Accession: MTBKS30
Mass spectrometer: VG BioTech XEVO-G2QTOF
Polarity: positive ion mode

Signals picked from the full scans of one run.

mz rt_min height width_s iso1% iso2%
113.020 9.30 1.4e2 3 - -
147.929 9.30 1.5e2 3 - -
128.108 9.30 1.3e2 2 - -
148.057 9.31 1.7e2 3 - -
140.990 9.31 1.7e2 4 - -
160.981 9.32 1.6e2 2 - -
158.963 9.32 1.4e2 2 - -
326.380 9.32 1.5e2 2 - -
255.231 9.33 1.8e2 7 - -
522.349 9.33 1.7e2 3 - -
90.502 9.33 2.1e2 4 - -
149.929 9.33 1.5e2 2 - -
281.253 9.33 1.2e2 3 - -
131.533 9.35 2.6e2 3 - -
141.982 9.35 2.5e2 2 - -
281.246 9.35 1.6e2 1 - -
91.506 9.36 1.7e2 4 - -
353.275 9.36 2.3e2 4 - -
156.991 9.36 2.1e2 2 - -
295.229 9.37 1.3e2 3 - -
160.098 9.37 1.2e2 4 - -
186.980 9.38 3.4e2 7 - -
111.523 9.38 3.3e2 2 - -
279.221 9.38 1.3e2 2 - -
353.268 9.39 2.1e2 3 - -
176.089 9.39 1.7e2 4 - -
186.984 9.39 1.5e2 2 - -
165.977 9.39 1.5e2 4 - -
158.959 9.42 2.3e2 3 - -
297.242 9.42 1.8e2 3 - -
163.038 9.42 3.6e2 6 - -
224.166 9.42 2.4e2 3 - -
131.536 9.42 2.3e2 3 - -
225.192 9.42 1.4e2 3 - -
171.149 9.43 1.6e2 3 - -
140.992 9.43 1.4e2 4 - -
151.034 9.44 1.5e2 3 - -
94.046 9.44 1.5e2 3 - -
101.071 9.44 1.4e2 1 - -
163.042 9.44 2.5e2 3 - -
195.994 9.44 1.8e2 2 - -
111.523 9.45 3.3e2 2 - -
160.980 9.45 1.4e2 1 - -
176.092 9.46 1.5e2 5 - -
128.102 9.46 1.2e2 3 - -
255.235 9.47 3.0e2 2 - -
131.534 9.47 2.4e2 2 - -
113.017 9.47 3.2e2 9 - -
281.249 9.47 3.0e2 3 - -
225.186 9.47 1.6e2 3 - -
149.930 9.47 1.4e2 6 - -
224.169 9.48 2.8e2 2 - -
160.095 9.48 2.0e2 7 - -
132.529 9.48 1.6e2 2 - -
110.019 9.48 1.3e2 4 - -
284.909 9.49 1.7e2 1 - -
102.033 9.49 1.6e2 1 - -
90.504 9.50 4.1e2 6 - -
186.979 9.50 3.5e2 1 - -
255.239 9.50 1.4e2 2 - -
156.994 9.51 2.6e2 2 - -
190.954 9.51 1.5e2 1 - -
143.955 9.51 1.2e2 2 - -
114.017 9.51 1.2e2 2 - -
169.978 9.52 1.3e2 3 - -
284.914 9.52 1.3e2 3 - -
141.979 9.52 1.9e2 4 - -
279.231 9.53 3.4e2 3 - -
147.930 9.53 2.0e2 1 - -
281.249 9.53 1.9e2 1 - -
130.047 9.53 1.8e2 1 - -
223.981 9.53 1.3e2 3 - -
353.204 9.54 1.5e2 2 - -
142.122 9.54 2.4e2 8 - -
225.194 9.54 1.5e2 2 - -
140.995 9.55 3.3e2 3 - -
255.235 9.56 2.6e2 4 - -
163.041 9.56 1.6e2 5 - -
281.247 9.56 2.1e2 3 - -
91.506 9.56 1.3e2 4 - -
255.225 9.59 3.1e2 4 - -
186.984 9.59 2.8e2 2 - -
141.983 9.59 2.6e2 4 - -
156.989 9.59 2.1e2 6 - -
284.908 9.59 1.8e2 3 - -
94.043 9.59 1.6e2 3 - -
188.959 9.59 2.2e2 3 - -
354.414 9.60 3.3e2 4 - -
283.264 9.60 1.9e2 1 - -
225.191 9.60 1.3e2 2 - -
295.228 9.61 1.3e2 1 - -
186.981 9.61 2.3e2 2 - -
284.915 9.61 1.8e2 2 - -
195.992 9.62 1.9e2 3 - -
186.987 9.62 1.2e2 3 - -
147.931 9.62 2.1e2 3 - -
165.981 9.62 1.7e2 2 - -
171.145 9.62 2.4e2 1 - -
281.248 9.62 2.4e2 1 - -
110.019 9.62 2.1e2 7 - -
114.018 9.63 1.5e2 2 - -
141.981 9.64 1.7e2 2 - -
130.049 9.64 2.0e2 6 - -
190.956 9.64 1.7e2 3 - -
160.095 9.64 1.3e2 5 - -
158.958 9.64 1.3e2 3 - -
255.233 9.64 4.0e2 4 - -
156.991 9.64 2.5e2 2 - -
142.122 9.64 1.9e2 1 - -
227.198 9.64 1.4e2 1 - -
295.229 9.65 1.4e2 1 - -
186.980 9.65 3.4e2 3 - -
297.249 9.66 1.5e2 2 - -
148.057 9.66 1.2e2 6 - -
91.503 9.66 3.1e2 1 - -
281.247 9.66 2.4e2 2 - -
176.092 9.66 1.7e2 2 - -
182.963 9.66 1.3e2 2 - -
188.959 9.67 1.8e2 1 - -
163.042 9.67 1.6e2 2 - -
283.263 9.67 1.6e2 2 - -
160.100 9.67 1.5e2 1 - -
128.949 9.67 1.4e2 1 - -
171.147 9.67 1.4e2 2 - -
101.070 9.68 1.4e2 5 - -
149.931 9.68 1.2e2 2 - -
142.122 9.68 2.4e2 2 - -
165.983 9.68 1.7e2 1 - -
130.052 9.68 1.3e2 2 - -
381.082 9.68 1.3e2 6 - -
112.518 9.69 3.1e2 1 - -
223.988 9.69 2.4e2 5 - -
140.997 9.69 2.4e2 2 - -
190.957 9.69 2.0e2 2 - -
94.045 9.69 1.6e2 1 - -
449.114 9.69 1.3e2 3 - -
131.533 9.70 2.6e2 2 - -
186.984 9.70 2.8e2 12 - -
141.983 9.70 2.3e2 4 - -
186.977 9.70 2.7e2 1 - -
128.108 9.70 1.6e2 1 - -
102.034 9.71 1.6e2 2 - -
279.238 9.71 1.3e2 2 - -
110.019 9.71 1.7e2 2 - -
142.126 9.71 1.9e2 5 - -
186.981 9.72 3.2e2 7 - -
91.504 9.72 2.8e2 6 - -
284.909 9.72 2.2e2 2 - -
158.959 9.72 1.5e2 6 - -
130.052 9.73 1.7e2 3 - -
354.413 9.73 1.6e2 4 - -
149.927 9.73 1.6e2 1 - -
182.959 9.73 1.3e2 5 - -
223.990 9.74 2.1e2 2 - -
335.203 9.74 1.4e2 6 - -
255.234 9.76 3.7e2 3 - -
279.233 9.76 2.8e2 4 - -
281.247 9.76 2.0e2 3 - -
153.138 9.76 1.3e2 4 - -
130.049 9.77 2.7e2 1 - -
91.500 9.77 1.3e2 3 - -
99.512 9.77 1.8e2 2 - -
163.038 9.78 2.6e2 1 - -
158.986 9.78 2.0e2 3 - -
153.126 9.78 1.8e2 4 - -
114.016 9.78 1.6e2 3 - -
148.061 9.78 1.7e2 6 - -
158.962 9.79 1.4e2 1 - -
110.021 9.79 1.4e2 2 - -
142.990 9.79 1.3e2 3 - -
142.122 9.80 2.8e2 5 - -
140.997 9.80 2.2e2 7 - -
279.226 9.80 1.9e2 1 - -
255.237 9.80 2.4e2 2 - -
277.179 9.80 1.3e2 2 - -
195.993 9.80 1.5e2 1 - -
279.236 9.81 2.6e2 1 - -
190.958 9.81 1.5e2 5 - -
148.063 9.81 1.2e2 1 - -
141.982 9.83 2.3e2 11 - -
223.987 9.83 2.3e2 6 - -
156.989 9.83 1.8e2 9 - -
188.959 9.83 1.4e2 3 - -
281.248 9.83 2.2e2 4 - -
497.330 9.83 1.7e2 3 - -
160.984 9.84 1.2e2 2 - -
255.234 9.85 2.2e2 3 - -
190.952 9.85 1.3e2 3 - -
158.961 9.86 2.2e2 3 - -
224.165 9.86 3.9e2 4 - -
142.118 9.86 1.5e2 2 - -
94.044 9.86 1.2e2 3 - -
224.160 9.87 2.0e2 3 - -
381.072 9.87 1.6e2 2 - -
90.511 9.87 1.6e2 1 - -
142.126 9.87 1.3e2 4 - -
163.036 9.87 2.2e2 6 - -
153.126 9.88 2.2e2 1 - -
149.930 9.88 1.7e2 5 - -
186.979 9.88 2.6e2 8 - -
